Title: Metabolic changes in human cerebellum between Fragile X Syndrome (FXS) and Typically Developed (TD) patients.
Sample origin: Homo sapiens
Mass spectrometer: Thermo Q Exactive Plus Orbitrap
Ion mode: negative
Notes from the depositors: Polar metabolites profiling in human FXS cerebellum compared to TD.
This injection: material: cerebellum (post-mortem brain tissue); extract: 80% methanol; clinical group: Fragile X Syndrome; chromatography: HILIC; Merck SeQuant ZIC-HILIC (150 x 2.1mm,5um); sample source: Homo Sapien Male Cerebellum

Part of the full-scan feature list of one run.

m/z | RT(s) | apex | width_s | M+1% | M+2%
148.051 | 295 | 1.6e5 | 7 | - | -
120.056 | 295 | 1.6e5 | 10 | - | -
122.035 | 295 | 1.5e5 | 7 | - | -
124.051 | 295 | 1.1e5 | 7 | - | -
133.051 | 295 | 1.1e5 | 9 | - | -
142.050 | 295 | 9.2e4 | 17 | - | -
198.078 | 295 | 8.0e4 | 25 | - | -
202.073 | 295 | 7.0e4 | 9 | - | -
172.062 | 295 | 6.7e4 | 10 | - | -
187.062 | 295 | 6.0e4 | 9 | - | -
110.024 | 295 | 5.9e4 | 20 | - | -
93.008 | 295 | 5.8e4 | 6 | - | -
200.093 | 295 | 4.9e4 | 9 | - | -
214.073 | 295 | 4.9e4 | 7 | - | -
210.078 | 295 | 4.9e4 | 7 | - | -
100.039 | 295 | 4.8e4 | 7 | - | -
183.067 | 295 | 4.8e4 | 7 | - | -
212.094 | 295 | 4.8e4 | 9 | - | -
152.046 | 295 | 4.6e4 | 6 | - | -
116.024 | 295 | 4.3e4 | 7 | - | -
135.055 | 295 | 4.3e4 | 15 | - | -
203.093 | 295 | 4.0e4 | 7 | - | -
165.077 | 295 | 3.9e4 | 6 | - | -
224.094 | 295 | 3.5e4 | 5 | - | -
158.071 | 295 | 3.2e4 | 6 | - | -
108.038 | 295 | 3.1e4 | 7 | - | -
140.046 | 295 | 3.0e4 | 6 | - | -
174.096 | 295 | 3.0e4 | 29 | - | -
96.055 | 295 | 2.9e4 | 13 | - | -
122.024 | 295 | 2.8e4 | 35 | - | -
191.057 | 295 | 2.8e4 | 6 | - | -
139.050 | 295 | 2.7e4 | 19 | - | -
204.089 | 295 | 2.6e4 | 7 | - | -
174.066 | 295 | 2.6e4 | 13 | - | -
255.100 | 295 | 2.6e4 | 6 | - | -
119.060 | 295 | 2.4e4 | 6 | - | -
132.922 | 295 | 2.3e4 | 12 | - | -
447.174 | 295 | 5.2e4 | 16 | - | -
178.017 | 296 | 1.5e5 | 12 | - | -
139.006 | 296 | 3.1e4 | 51 | - | -
100.003 | 296 | 2.3e4 | 9 | - | -
87.044 | 298 | 1.3e5 | 100 | - | -
133.059 | 298 | 3.0e4 | 12 | - | -
151.050 | 298 | 2.6e4 | 19 | - | -
156.066 | 298 | 2.5e4 | 14 | - | -
162.913 | 298 | 2.3e4 | 10 | - | -
101.060 | 299 | 1.5e5 | 90 | - | -
308.074 | 299 | 1.1e5 | 13 | - | -
363.014 | 299 | 3.0e4 | 13 | - | -
345.003 | 299 | 2.4e4 | 13 | - | -
116.071 | 301 | 3.4e4 | 36 | - | -
145.086 | 301 | 3.0e4 | 12 | - | -
379.101 | 301 | 4.6e4 | 10 | - | -
131.070 | 302 | 2.8e4 | 19 | - | -
151.039 | 302 | 2.6e4 | 10 | - | -
170.081 | 302 | 2.3e4 | 10 | - | -
131.035 | 304 | 8.1e4 | 6 | - | -
353.056 | 304 | 3.1e4 | 20 | - | -
273.019 | 304 | 5.1e4 | 29 | - | -
253.131 | 305 | 1.3e5 | 25 | 16 | -
281.115 | 305 | 7.4e4 | 32 | - | -
276.103 | 305 | 6.4e4 | 29 | - | -
234.839 | 305 | 4.9e4 | 39 | - | -
135.025 | 305 | 4.9e4 | 6 | - | -
210.956 | 305 | 2.3e4 | 13 | - | -
172.986 | 306 | 7.3e4 | 20 | - | -
274.141 | 306 | 3.2e4 | 55 | - | -
144.110 | 306 | 2.9e4 | 30 | - | -
331.008 | 306 | 2.8e4 | 14 | - | -
504.140 | 307 | 2.6e4 | 13 | - | -
220.008 | 308 | 2.2e5 | 14 | - | -
92.024 | 308 | 2.1e5 | 16 | - | -
235.956 | 308 | 1.5e5 | 10 | 17 | -
134.022 | 308 | 1.2e5 | 14 | - | -
232.962 | 308 | 1.1e5 | 10 | - | -
136.027 | 308 | 1.1e5 | 13 | - | -
309.026 | 308 | 8.6e4 | 10 | 14 | -
131.035 | 308 | 6.6e4 | 6 | - | -
236.955 | 308 | 4.2e4 | 12 | - | -
199.072 | 308 | 3.7e4 | 17 | - | -
219.992 | 308 | 3.4e4 | 20 | - | -
172.062 | 308 | 3.0e4 | 7 | - | -
365.052 | 308 | 2.7e4 | 12 | - | -
187.062 | 308 | 2.6e4 | 10 | - | -
172.142 | 308 | 2.6e4 | 20 | - | -
196.902 | 308 | 2.4e4 | 6 | - | -
96.976 | 308 | 2.3e4 | 23 | - | -
326.980 | 308 | 3.0e4 | 12 | 22 | -
451.073 | 308 | 2.7e4 | 10 | 18 | -
243.100 | 308 | 2.3e4 | 20 | - | -
274.949 | 309 | 8.9e4 | 16 | - | -
328.017 | 309 | 5.5e4 | 65 | - | -
198.078 | 309 | 4.8e4 | 6 | - | -
454.231 | 309 | 4.7e4 | 32 | - | -
361.125 | 309 | 3.4e4 | 13 | - | -
326.990 | 309 | 3.2e4 | 12 | - | -
279.099 | 309 | 2.8e4 | 12 | - | -
202.073 | 309 | 2.7e4 | 7 | - | -
256.846 | 309 | 2.6e4 | 20 | - | -
213.089 | 309 | 2.6e4 | 9 | - | -
463.029 | 309 | 2.4e4 | 9 | 46 | -
611.043 | 309 | 2.3e4 | 19 | - | -
328.985 | 309 | 2.3e4 | 9 | - | -
315.034 | 310 | 8.2e4 | 14 | 9 | -
89.014 | 311 | 1.7e5 | 6 | - | -
89.050 | 311 | 1.7e5 | 6 | - | -
346.119 | 311 | 1.2e5 | 16 | 13 | -
395.062 | 311 | 7.1e4 | 12 | 14 | 39
208.961 | 311 | 6.1e4 | 14 | - | -
208.951 | 311 | 5.1e4 | 13 | - | -
197.005 | 311 | 4.7e4 | 23 | - | -
290.923 | 311 | 3.1e4 | 13 | - | -
436.089 | 311 | 3.1e4 | 13 | - | -
271.070 | 311 | 2.6e4 | 9 | - | -
301.152 | 311 | 2.5e4 | 41 | - | -
304.152 | 311 | 2.2e4 | 28 | - | -
89.008 | 312 | 3.4e4 | 7 | - | -
366.972 | 312 | 2.9e4 | 14 | - | -
281.126 | 312 | 2.8e4 | 10 | - | -
155.070 | 312 | 2.3e4 | 6 | - | -
201.906 | 314 | 7.9e4 | 36 | - | -
221.012 | 314 | 3.8e4 | 7 | - | -
296.100 | 314 | 3.2e4 | 13 | - | -
72.008 | 314 | 3.1e4 | 54 | - | -
604.287 | 314 | 3.0e4 | 13 | - | -
345.178 | 314 | 2.9e4 | 65 | - | -
610.792 | 314 | 2.7e4 | 9 | - | -
71.013 | 315 | 1.2e5 | 20 | - | -
186.045 | 315 | 6.0e4 | 12 | - | -
162.957 | 315 | 4.8e4 | 68 | - | -
307.126 | 315 | 4.6e4 | 17 | - | -
259.987 | 315 | 3.7e4 | 13 | - | -
191.049 | 315 | 3.5e4 | 14 | - | -
272.884 | 315 | 3.4e4 | 6 | - | -
358.072 | 315 | 2.9e4 | 17 | - | -
136.996 | 315 | 2.4e4 | 17 | - | -
344.056 | 315 | 1.6e5 | 23 | 18 | 9
324.075 | 315 | 2.7e4 | 20 | - | -
171.946 | 317 | 1.1e5 | 14 | - | -
262.087 | 317 | 5.0e4 | 29 | - | -
109.076 | 317 | 4.3e4 | 10 | - | -
269.024 | 317 | 4.1e4 | 16 | - | -
344.183 | 317 | 4.0e4 | 16 | - | -
603.785 | 317 | 3.9e4 | 9 | - | -
144.110 | 317 | 2.9e4 | 22 | - | -
218.969 | 317 | 2.4e4 | 16 | - | -
107.049 | 318 | 6.9e4 | 16 | - | -
115.943 | 318 | 4.5e4 | 10 | - | -
250.003 | 318 | 3.8e4 | 12 | - | -
97.039 | 318 | 3.2e4 | 6 | - | -
266.100 | 318 | 3.1e4 | 4 | - | -
437.168 | 318 | 3.0e4 | 14 | - | -
604.036 | 318 | 2.6e4 | 22 | - | -
134.071 | 318 | 2.3e4 | 6 | - | -
103.014 | 319 | 2.2e5 | 13 | - | -
121.028 | 319 | 2.1e5 | 33 | - | -
115.920 | 319 | 1.6e5 | 15 | - | -
151.039 | 319 | 1.1e5 | 13 | - | -
230.012 | 319 | 1.1e5 | 9 | - | -
186.022 | 319 | 5.9e4 | 12 | - | -
101.932 | 319 | 3.7e4 | 7 | - | -
206.013 | 319 | 3.7e4 | 15 | - | -
137.891 | 319 | 3.4e4 | 57 | - | -
304.030 | 319 | 3.1e4 | 20 | - | -
132.922 | 319 | 3.0e4 | 13 | - | -
116.923 | 319 | 2.8e4 | 6 | - | -
200.173 | 319 | 2.7e4 | 13 | - | -
129.055 | 321 | 1.3e5 | 110 | - | -
89.029 | 321 | 9.4e4 | 7 | - | -
248.007 | 321 | 9.1e4 | 10 | - | -
131.035 | 321 | 4.8e4 | 6 | - | -
288.082 | 321 | 4.1e4 | 23 | - | -
131.083 | 321 | 2.9e4 | 9 | - | -
319.097 | 321 | 2.8e4 | 9 | 14 | 14
155.070 | 321 | 2.4e4 | 17 | - | -
317.102 | 321 | 6.8e4 | 9 | - | -
204.017 | 322 | 9.2e4 | 13 | - | -
146.045 | 322 | 4.8e4 | 13 | - | -
215.064 | 322 | 3.9e4 | 13 | - | -
205.015 | 322 | 2.6e4 | 9 | - | -
182.854 | 322 | 2.4e4 | 6 | - | -
226.083 | 322 | 2.4e4 | 8 | - | -
99.044 | 322 | 2.3e4 | 12 | - | -
96.976 | 322 | 2.2e4 | 15 | - | -
159.918 | 324 | 3.7e4 | 10 | - | -
355.188 | 324 | 3.2e4 | 19 | 18 | -
307.090 | 324 | 2.3e4 | 14 | - | -
131.035 | 325 | 8.2e4 | 4 | - | -
130.040 | 325 | 6.9e4 | 15 | - | -
162.913 | 325 | 5.8e4 | 15 | - | -
273.077 | 325 | 3.4e4 | 23 | - | -
338.795 | 325 | 2.6e4 | 23 | - | -
244.094 | 325 | 2.5e4 | 19 | - | -
218.969 | 325 | 2.5e4 | 15 | - | -
94.029 | 325 | 2.3e4 | 29 | - | -
91.021 | 327 | 2.2e5 | 83 | - | -
206.046 | 327 | 4.2e4 | 23 | - | -
244.897 | 327 | 3.1e4 | 4 | - | -
169.086 | 327 | 2.8e4 | 13 | - | -
112.050 | 327 | 2.6e4 | 12 | - | -
229.083 | 327 | 2.5e4 | 13 | - | -
238.091 | 328 | 4.1e4 | 22 | - | -
113.060 | 328 | 3.3e4 | 92 | - | -
199.097 | 328 | 2.5e4 | 17 | - | -
182.027 | 330 | 6.5e4 | 16 | - | -
121.028 | 331 | 2.2e5 | 10 | - | -
269.060 | 331 | 8.8e4 | 15 | - | -
280.990 | 331 | 3.2e4 | 13 | - | -
343.988 | 331 | 5.3e4 | 14 | - | -
686.142 | 331 | 2.3e4 | 26 | 25 | -
84.008 | 333 | 2.0e5 | 10 | - | -
131.035 | 333 | 6.7e4 | 6 | - | -
302.061 | 333 | 2.9e4 | 14 | - | -
93.000 | 333 | 2.3e4 | 16 | - | -
184.097 | 334 | 8.5e4 | 15 | - | -
337.014 | 334 | 5.7e4 | 28 | - | -
352.051 | 334 | 3.7e4 | 19 | - | -
113.034 | 334 | 2.6e4 | 29 | - | -
130.040 | 335 | 9.0e4 | 4 | - | -
116.034 | 335 | 4.9e4 | 17 | - | -
152.046 | 335 | 3.0e4 | 9 | - | -
219.992 | 335 | 2.8e4 | 10 | - | -
151.050 | 335 | 2.8e4 | 10 | - | -
280.079 | 336 | 7.1e4 | 17 | - | -
159.067 | 337 | 1.1e5 | 12 | - | -
150.066 | 337 | 9.0e4 | 13 | - | -
205.065 | 337 | 5.7e4 | 20 | - | -
110.035 | 337 | 5.7e4 | 9 | - | -
305.030 | 337 | 5.6e4 | 13 | - | -
138.066 | 337 | 5.3e4 | 19 | - | -
151.006 | 337 | 5.2e4 | 13 | - | -
111.055 | 337 | 4.9e4 | 19 | - | -
190.073 | 337 | 3.9e4 | 9 | - | -
166.061 | 337 | 3.7e4 | 10 | - | -
97.039 | 337 | 3.6e4 | 22 | - | -
200.094 | 337 | 3.6e4 | 9 | - | -
485.164 | 337 | 3.0e4 | 10 | - | -
134.071 | 337 | 2.9e4 | 10 | - | -
164.046 | 337 | 2.5e4 | 9 | - | -
315.014 | 337 | 2.3e4 | 15 | - | -
157.051 | 338 | 1.7e5 | 9 | - | -
535.155 | 338 | 1.6e5 | 11 | 23 | -
119.034 | 338 | 1.5e5 | 9 | - | -
289.056 | 338 | 1.5e5 | 17 | 14 | -
366.999 | 338 | 1.4e5 | 13 | - | -
148.051 | 338 | 1.4e5 | 12 | - | -
134.035 | 338 | 1.3e5 | 12 | - | -
186.078 | 338 | 1.1e5 | 12 | - | -
130.040 | 338 | 1.1e5 | 4 | - | -
105.045 | 338 | 1.1e5 | 19 | - | -
147.067 | 338 | 1.1e5 | 12 | - | -
133.051 | 338 | 9.7e4 | 12 | - | -
268.071 | 338 | 9.2e4 | 14 | - | -
122.035 | 338 | 9.1e4 | 12 | - | -
175.062 | 338 | 8.9e4 | 9 | - | -
198.078 | 338 | 7.9e4 | 9 | - | -
162.066 | 338 | 7.3e4 | 10 | - | -
177.077 | 338 | 6.5e4 | 10 | - | -
172.062 | 338 | 6.3e4 | 6 | - | -
202.073 | 338 | 6.3e4 | 4 | - | -
146.071 | 338 | 6.2e4 | 9 | - | -
160.051 | 338 | 5.3e4 | 4 | - | -
351.056 | 338 | 5.3e4 | 16 | - | -
210.078 | 338 | 5.3e4 | 7 | - | -
173.046 | 338 | 5.2e4 | 7 | - | -
144.056 | 338 | 4.9e4 | 17 | - | -
213.089 | 338 | 4.5e4 | 9 | - | -
216.089 | 338 | 4.4e4 | 12 | - | -
146.035 | 338 | 4.4e4 | 9 | - | -
183.067 | 338 | 4.3e4 | 9 | - | -
225.089 | 338 | 4.0e4 | 4 | - | -
214.073 | 338 | 3.6e4 | 6 | - | -
212.094 | 338 | 3.5e4 | 9 | - | -
161.082 | 338 | 3.3e4 | 9 | - | -
228.089 | 338 | 3.3e4 | 12 | - | -
123.019 | 338 | 3.3e4 | 15 | - | -
96.055 | 338 | 3.2e4 | 10 | - | -
116.024 | 338 | 3.2e4 | 6 | - | -
110.023 | 338 | 3.2e4 | 20 | - | -
199.072 | 338 | 2.6e4 | 10 | - | -
191.093 | 338 | 2.6e4 | 9 | - | -
384.995 | 338 | 2.5e4 | 16 | - | -
230.105 | 338 | 2.3e4 | 12 | - | -
241.084 | 338 | 2.2e4 | 6 | - | -
91.021 | 340 | 2.1e5 | 26 | - | -
128.029 | 340 | 6.0e4 | 7 | - | -
406.992 | 340 | 4.2e4 | 17 | - | -
384.984 | 340 | 3.9e4 | 13 | - | -
329.048 | 340 | 3.3e4 | 18 | - | -
331.073 | 340 | 3.2e4 | 14 | - | -
213.149 | 340 | 2.8e4 | 13 | - | -
385.010 | 340 | 8.1e4 | 13 | - | -
557.137 | 340 | 7.6e4 | 12 | - | -
397.120 | 340 | 2.7e4 | 12 | 20 | -
269.079 | 341 | 9.3e4 | 13 | - | -
225.966 | 341 | 8.1e4 | 12 | - | -
136.033 | 341 | 7.4e4 | 14 | - | -
129.031 | 341 | 4.4e4 | 12 | - | -
322.115 | 341 | 4.0e4 | 10 | 31 | -
267.085 | 341 | 3.6e4 | 13 | - | -
173.056 | 341 | 3.1e4 | 10 | - | -
267.953 | 341 | 3.1e4 | 13 | - | -
209.949 | 341 | 3.0e4 | 7 | - | -
186.022 | 341 | 3.0e4 | 13 | - | -
207.139 | 341 | 2.4e4 | 32 | - | -
368.001 | 341 | 2.4e4 | 13 | - | -
149.044 | 343 | 2.0e5 | 12 | - | -
396.116 | 343 | 1.6e5 | 10 | - | -
418.098 | 343 | 7.6e4 | 10 | 16 | -
478.162 | 343 | 6.6e4 | 16 | - | -
176.056 | 343 | 5.3e4 | 14 | - | -
230.012 | 343 | 4.5e4 | 10 | - | -
411.127 | 343 | 2.8e4 | 16 | - | -
199.097 | 343 | 2.4e4 | 26 | - | -
91.029 | 344 | 1.5e5 | 6 | - | -
131.034 | 344 | 1.3e5 | 7 | - | -
228.960 | 344 | 1.1e5 | 13 | 17 | -
121.051 | 344 | 1.0e5 | 10 | - | -
150.016 | 344 | 8.0e4 | 17 | - | -
213.012 | 344 | 6.3e4 | 19 | - | -
129.018 | 344 | 6.1e4 | 19 | - | -
187.062 | 344 | 5.8e4 | 6 | - | -
108.019 | 344 | 5.5e4 | 12 | - | -
165.076 | 344 | 5.5e4 | 15 | - | -
177.077 | 344 | 5.3e4 | 7 | - | -
140.071 | 344 | 4.8e4 | 179 | - | -
184.061 | 344 | 4.1e4 | 9 | - | -
146.035 | 344 | 3.9e4 | 4 | - | -
202.073 | 344 | 3.3e4 | 16 | - | -
139.050 | 344 | 3.3e4 | 17 | - | -
220.178 | 344 | 2.5e4 | 13 | - | -
172.142 | 344 | 2.3e4 | 47 | - | -
126.904 | 344 | 2.2e4 | 7 | - | -
230.114 | 346 | 2.1e5 | 23 | 11 | -
320.063 | 346 | 4.9e4 | 9 | - | -
302.052 | 346 | 2.6e4 | 9 | - | -
150.039 | 347 | 4.6e4 | 13 | - | -
330.040 | 347 | 4.4e4 | 13 | - | -
132.922 | 347 | 2.9e4 | 10 | - | -
345.003 | 347 | 7.8e4 | 12 | 15 | -
100.932 | 349 | 1.8e5 | 15 | - | -
245.078 | 349 | 1.4e5 | 13 | - | -
91.029 | 349 | 7.8e4 | 9 | - | -
203.979 | 349 | 4.8e4 | 9 | - | -
137.891 | 349 | 2.5e4 | 16 | - | -
221.974 | 349 | 4.8e4 | 9 | - | -
267.099 | 350 | 1.1e5 | 46 | 16 | -
247.969 | 350 | 6.4e4 | 10 | - | -
97.028 | 350 | 3.7e4 | 22 | - | -
367.024 | 350 | 2.8e4 | 13 | - | -
101.932 | 350 | 2.5e4 | 7 | - | -
308.126 | 350 | 6.5e4 | 26 | 17 | -
312.051 | 350 | 2.4e4 | 9 | - | -
114.933 | 351 | 2.2e5 | 28 | - | -
118.926 | 351 | 1.4e5 | 143 | - | -
120.065 | 351 | 1.1e5 | 279 | - | -
233.021 | 351 | 5.0e4 | 10 | - | -
265.964 | 351 | 3.9e4 | 9 | - | -
169.086 | 351 | 2.8e4 | 26 | - | -
143.034 | 351 | 2.8e4 | 12 | - | -
414.171 | 351 | 2.6e4 | 10 | - | -
320.993 | 351 | 2.4e4 | 12 | - | -
249.055 | 352 | 1.9e5 | 13 | - | -
348.981 | 352 | 4.9e4 | 10 | 20 | -
277.013 | 352 | 4.3e4 | 12 | - | -
225.064 | 353 | 6.7e4 | 13 | 15 | -
100.039 | 353 | 3.9e4 | 82 | - | -
152.923 | 353 | 3.7e4 | 188 | - | -
111.008 | 353 | 3.4e4 | 15 | - | -
219.992 | 353 | 2.6e4 | 15 | - | -
94.029 | 353 | 2.5e4 | 10 | - | -
90.922 | 354 | 1.3e5 | 127 | - | -
187.072 | 354 | 1.2e5 | 15 | - | -
315.168 | 354 | 3.2e4 | 19 | - | -
276.959 | 354 | 3.1e4 | 16 | - | -
185.056 | 354 | 2.3e4 | 12 | - | -
226.996 | 354 | 2.3e4 | 13 | - | -
121.028 | 356 | 2.0e5 | 25 | 10 | -
286.998 | 356 | 5.0e4 | 11 | 8 | -
229.008 | 356 | 4.7e4 | 9 | - | -
259.003 | 356 | 8.8e4 | 16 | - | -
90.932 | 357 | 1.9e5 | 89 | - | -
82.028 | 357 | 1.1e5 | 20 | - | -
91.029 | 357 | 1.0e5 | 12 | - | -
131.035 | 357 | 6.1e4 | 6 | - | -
243.955 | 357 | 5.7e4 | 12 | - | -
226.953 | 357 | 4.7e4 | 10 | - | -
97.039 | 357 | 3.9e4 | 13 | - | -
108.019 | 357 | 3.2e4 | 4 | - | -
181.954 | 357 | 2.9e4 | 13 | - | -
210.078 | 357 | 2.7e4 | 7 | - | -
93.008 | 357 | 2.7e4 | 6 | - | -
183.102 | 357 | 2.5e4 | 22 | - | -
190.073 | 357 | 2.5e4 | 9 | - | -
152.046 | 357 | 2.4e4 | 6 | - | -
100.003 | 357 | 2.3e4 | 16 | - | -
146.060 | 357 | 2.3e4 | 6 | - | -
177.033 | 359 | 1.0e5 | 28 | - | -
248.971 | 359 | 8.2e4 | 16 | - | -
98.035 | 359 | 6.3e4 | 12 | - | -
